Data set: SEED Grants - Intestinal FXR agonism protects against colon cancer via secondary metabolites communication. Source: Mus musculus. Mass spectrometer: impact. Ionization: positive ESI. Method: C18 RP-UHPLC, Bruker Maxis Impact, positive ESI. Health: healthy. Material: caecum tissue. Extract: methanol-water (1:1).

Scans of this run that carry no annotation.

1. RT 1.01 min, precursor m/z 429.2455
| m/z | rel. int. |
|---|---|
| 110.057 | 130 |
| 152.081 | 131 |
| 169.104 | 188 |
| 197.092 | 999 |
| 197.132 | 165 |
| 209.128 | 156 |
| 211.105 | 240 |
| 225.088 | 528 |
| 243.100 | 164 |
| 253.135 | 175 |
| 316.163 | 457 |
| 370.199 | 192 |
| 412.222 | 287 |
| 429.245 | 999 |

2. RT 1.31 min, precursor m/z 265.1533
| m/z | rel. int. |
|---|---|
| 91.062 | 78 |
| 93.071 | 81 |
| 99.018 | 76 |
| 103.052 | 221 |
| 104.054 | 100 |
| 107.050 | 412 |
| 120.081 | 999 |
| 121.087 | 83 |
| 125.081 | 65 |
| 151.012 | 93 |
| 187.025 | 79 |
| 192.989 | 65 |
| 211.011 | 66 |
| 259.095 | 63 |

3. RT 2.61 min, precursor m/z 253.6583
| m/z | rel. int. |
|---|---|
| 84.083 | 67 |
| 87.118 | 63 |
| 103.053 | 212 |
| 116.071 | 63 |
| 120.082 | 999 |
| 121.083 | 75 |
| 130.096 | 103 |
| 157.132 | 54 |
| 158.091 | 70 |
| 173.099 | 65 |
| 175.112 | 65 |
| 181.110 | 61 |
| 210.088 | 54 |
| 234.949 | 94 |

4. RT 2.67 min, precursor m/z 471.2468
| m/z | rel. int. |
|---|---|
| 104.053 | 264 |
| 110.072 | 512 |
| 155.115 | 201 |
| 158.100 | 738 |
| 159.104 | 127 |
| 200.138 | 178 |
| 203.120 | 999 |
| 204.122 | 144 |
| 221.102 | 280 |
| 231.117 | 180 |
| 248.114 | 187 |
| 249.097 | 371 |
| 252.106 | 269 |
| 365.190 | 194 |

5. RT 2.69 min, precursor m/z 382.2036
| m/z | rel. int. |
|---|---|
| 86.097 | 136 |
| 103.056 | 90 |
| 110.070 | 82 |
| 119.071 | 79 |
| 120.080 | 999 |
| 121.085 | 167 |
| 166.093 | 94 |
| 185.059 | 82 |
| 202.104 | 98 |
| 215.140 | 92 |
| 233.155 | 102 |
| 235.108 | 228 |
| 244.164 | 102 |
| 249.090 | 80 |

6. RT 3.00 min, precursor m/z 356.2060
| m/z | rel. int. |
|---|---|
| 110.070 | 295 |
| 120.081 | 136 |
| 140.078 | 98 |
| 156.074 | 145 |
| 166.063 | 257 |
| 194.097 | 143 |
| 215.130 | 147 |
| 221.104 | 325 |
| 223.153 | 112 |
| 249.097 | 305 |
| 250.081 | 174 |
| 251.148 | 101 |
| 267.108 | 999 |
| 288.116 | 116 |

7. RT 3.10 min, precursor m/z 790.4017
| m/z | rel. int. |
|---|---|
| 110.061 | 136 |
| 156.066 | 110 |
| 180.064 | 121 |
| 213.123 | 404 |
| 215.137 | 158 |
| 231.131 | 999 |
| 299.121 | 675 |
| 317.136 | 350 |
| 343.148 | 122 |
| 397.248 | 177 |
| 482.263 | 106 |
| 717.415 | 131 |
| 719.357 | 122 |
| 719.842 | 117 |

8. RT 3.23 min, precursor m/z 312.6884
| m/z | rel. int. |
|---|---|
| 110.070 | 450 |
| 120.080 | 239 |
| 149.058 | 99 |
| 156.078 | 151 |
| 166.062 | 175 |
| 176.082 | 558 |
| 194.093 | 279 |
| 204.077 | 100 |
| 221.103 | 999 |
| 222.106 | 164 |
| 239.110 | 132 |
| 249.097 | 472 |
| 250.087 | 112 |
| 267.109 | 593 |

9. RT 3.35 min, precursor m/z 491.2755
| m/z | rel. int. |
|---|---|
| 110.070 | 75 |
| 120.082 | 153 |
| 136.075 | 194 |
| 145.061 | 999 |
| 146.064 | 132 |
| 159.089 | 82 |
| 162.022 | 78 |
| 171.112 | 66 |
| 201.122 | 94 |
| 217.135 | 63 |
| 233.164 | 134 |
| 263.140 | 100 |
| 264.143 | 64 |
| 265.155 | 66 |

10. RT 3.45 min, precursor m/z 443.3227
| m/z | rel. int. |
|---|---|
| 86.097 | 310 |
| 136.075 | 321 |
| 185.164 | 655 |
| 199.181 | 753 |
| 213.160 | 305 |
| 217.155 | 236 |
| 218.049 | 255 |
| 227.177 | 474 |
| 231.168 | 233 |
| 254.069 | 227 |
| 341.120 | 389 |
| 359.127 | 590 |
| 360.132 | 204 |
| 377.137 | 999 |

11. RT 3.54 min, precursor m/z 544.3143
| m/z | rel. int. |
|---|---|
| 120.082 | 131 |
| 136.075 | 88 |
| 159.091 | 116 |
| 187.106 | 132 |
| 187.145 | 110 |
| 211.141 | 121 |
| 215.141 | 165 |
| 227.104 | 146 |
| 263.141 | 999 |
| 264.145 | 255 |
| 272.180 | 100 |
| 300.153 | 139 |
| 360.192 | 619 |
| 361.189 | 116 |

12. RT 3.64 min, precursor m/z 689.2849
| m/z | rel. int. |
|---|---|
| 343.167 | 676 |
| 344.172 | 999 |
| 345.176 | 338 |
| 440.221 | 87 |
| 466.236 | 183 |
| 468.254 | 98 |
| 469.262 | 285 |
| 470.258 | 137 |
| 564.202 | 135 |
| 565.301 | 300 |
| 566.302 | 97 |
| 591.317 | 344 |
| 592.320 | 179 |
| 689.287 | 944 |

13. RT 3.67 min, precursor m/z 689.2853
| m/z | rel. int. |
|---|---|
| 86.097 | 230 |
| 201.121 | 323 |
| 215.143 | 223 |
| 244.093 | 412 |
| 343.163 | 336 |
| 344.172 | 999 |
| 345.177 | 262 |
| 357.203 | 243 |
| 418.234 | 231 |
| 464.214 | 311 |
| 469.258 | 217 |
| 590.319 | 225 |
| 591.312 | 292 |
| 689.291 | 631 |

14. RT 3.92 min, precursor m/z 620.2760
| m/z | rel. int. |
|---|---|
| 217.133 | 216 |
| 233.095 | 82 |
| 245.128 | 68 |
| 331.955 | 111 |
| 351.958 | 90 |
| 393.968 | 190 |
| 413.975 | 149 |
| 415.972 | 169 |
| 455.986 | 160 |
| 475.995 | 226 |
| 477.988 | 334 |
| 540.006 | 999 |
| 541.010 | 98 |
| 558.017 | 305 |

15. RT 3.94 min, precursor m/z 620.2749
| m/z | rel. int. |
|---|---|
| 217.136 | 102 |
| 289.945 | 72 |
| 331.955 | 93 |
| 351.960 | 84 |
| 353.958 | 81 |
| 393.972 | 219 |
| 413.977 | 138 |
| 415.971 | 148 |
| 455.987 | 208 |
| 475.994 | 215 |
| 477.988 | 439 |
| 540.006 | 999 |
| 541.007 | 68 |
| 558.017 | 334 |

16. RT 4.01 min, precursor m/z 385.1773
| m/z | rel. int. |
|---|---|
| 126.126 | 52 |
| 131.084 | 52 |
| 135.081 | 44 |
| 185.130 | 59 |
| 197.122 | 47 |
| 248.090 | 41 |
| 255.112 | 155 |
| 257.190 | 40 |
| 265.097 | 51 |
| 301.154 | 56 |
| 311.102 | 81 |
| 331.187 | 51 |
| 367.168 | 75 |
| 385.176 | 999 |

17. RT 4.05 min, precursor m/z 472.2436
| m/z | rel. int. |
|---|---|
| 168.065 | 67 |
| 180.102 | 999 |
| 181.104 | 105 |
| 183.103 | 50 |
| 303.172 | 142 |
| 347.162 | 122 |

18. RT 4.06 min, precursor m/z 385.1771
| m/z | rel. int. |
|---|---|
| 95.085 | 120 |
| 145.102 | 91 |
| 155.047 | 295 |
| 159.120 | 120 |
| 199.144 | 98 |
| 213.173 | 95 |
| 215.141 | 185 |
| 255.113 | 307 |
| 255.211 | 129 |
| 283.117 | 121 |
| 301.156 | 217 |
| 354.676 | 87 |
| 367.163 | 240 |
| 385.176 | 999 |

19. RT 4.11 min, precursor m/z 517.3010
| m/z | rel. int. |
|---|---|
| 126.021 | 159 |
| 133.102 | 146 |
| 159.114 | 116 |
| 191.144 | 125 |
| 288.128 | 117 |
| 305.183 | 113 |
| 319.241 | 173 |
| 323.193 | 199 |
| 337.253 | 257 |
| 338.262 | 131 |
| 420.248 | 436 |
| 448.258 | 164 |
| 471.279 | 113 |
| 517.297 | 999 |

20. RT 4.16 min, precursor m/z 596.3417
| m/z | rel. int. |
|---|---|
| 343.165 | 449 |
| 344.172 | 999 |
| 345.177 | 730 |
| 346.182 | 120 |
| 468.248 | 133 |
| 469.254 | 136 |
| 470.263 | 615 |
| 471.267 | 177 |
| 593.332 | 166 |
| 594.334 | 157 |

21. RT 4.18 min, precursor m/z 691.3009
| m/z | rel. int. |
|---|---|
| 136.072 | 68 |
| 180.103 | 999 |
| 181.105 | 84 |
| 215.140 | 173 |
| 275.138 | 91 |
| 301.158 | 222 |
| 310.158 | 137 |
| 311.155 | 66 |
| 327.172 | 187 |
| 345.183 | 140 |
| 399.123 | 986 |
| 400.128 | 128 |
| 470.264 | 463 |
| 471.268 | 141 |

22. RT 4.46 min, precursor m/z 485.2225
| m/z | rel. int. |
|---|---|
| 152.071 | 127 |
| 166.085 | 128 |
| 197.119 | 120 |
| 209.133 | 130 |
| 271.144 | 197 |
| 299.140 | 121 |
| 299.201 | 133 |
| 331.165 | 376 |
| 333.223 | 108 |
| 351.232 | 163 |
| 359.159 | 999 |
| 360.162 | 263 |
| 369.244 | 498 |
| 370.246 | 166 |

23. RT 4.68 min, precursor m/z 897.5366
| m/z | rel. int. |
|---|---|
| 337.252 | 69 |
| 353.246 | 54 |
| 354.248 | 53 |
| 355.263 | 999 |
| 356.266 | 206 |
| 371.256 | 184 |
| 372.257 | 46 |
| 373.273 | 823 |
| 374.276 | 246 |
| 389.266 | 43 |
| 391.286 | 53 |
| 407.282 | 51 |

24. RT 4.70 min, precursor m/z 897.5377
| m/z | rel. int. |
|---|---|
| 337.252 | 45 |
| 353.246 | 46 |
| 355.263 | 701 |
| 356.269 | 179 |
| 371.260 | 48 |
| 373.273 | 999 |
| 374.276 | 233 |
| 375.279 | 51 |

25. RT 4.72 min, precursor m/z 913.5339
| m/z | rel. int. |
|---|---|
| 353.246 | 228 |
| 355.264 | 947 |
| 356.266 | 367 |
| 371.255 | 455 |
| 373.273 | 999 |
| 374.279 | 424 |
| 387.248 | 146 |
| 389.269 | 544 |
| 390.274 | 132 |
| 391.277 | 125 |
| 405.263 | 170 |
| 408.313 | 130 |
| 413.264 | 227 |
| 427.240 | 121 |

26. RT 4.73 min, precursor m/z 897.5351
| m/z | rel. int. |
|---|---|
| 351.232 | 130 |
| 353.247 | 342 |
| 354.249 | 141 |
| 355.262 | 999 |
| 356.265 | 311 |
| 371.256 | 386 |
| 372.271 | 88 |
| 373.274 | 835 |
| 374.278 | 296 |
| 387.246 | 211 |
| 389.269 | 265 |
| 405.264 | 243 |
| 406.272 | 118 |
| 489.236 | 102 |

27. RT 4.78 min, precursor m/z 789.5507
| m/z | rel. int. |
|---|---|
| 253.197 | 188 |
| 254.197 | 42 |
| 327.231 | 999 |
| 328.234 | 174 |
| 345.242 | 414 |
| 346.244 | 136 |
| 355.264 | 198 |
| 363.251 | 43 |
| 373.277 | 123 |
| 379.208 | 69 |
| 431.269 | 40 |

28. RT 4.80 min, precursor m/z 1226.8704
| m/z | rel. int. |
|---|---|
| 337.253 | 54 |
| 355.263 | 713 |
| 356.266 | 195 |
| 373.273 | 999 |
| 374.276 | 280 |
| 375.279 | 40 |
| 391.284 | 215 |
| 392.287 | 58 |
| 409.294 | 48 |
| 817.580 | 98 |
| 818.583 | 57 |

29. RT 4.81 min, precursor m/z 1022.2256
| m/z | rel. int. |
|---|---|
| 337.252 | 80 |
| 355.263 | 919 |
| 356.266 | 242 |
| 373.273 | 999 |
| 374.276 | 264 |
| 391.284 | 153 |

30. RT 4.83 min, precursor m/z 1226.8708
| m/z | rel. int. |
|---|---|
| 337.252 | 56 |
| 355.263 | 751 |
| 356.266 | 199 |
| 373.273 | 999 |
| 374.277 | 282 |
| 391.284 | 183 |
| 392.287 | 55 |
| 817.580 | 69 |
| 818.583 | 42 |
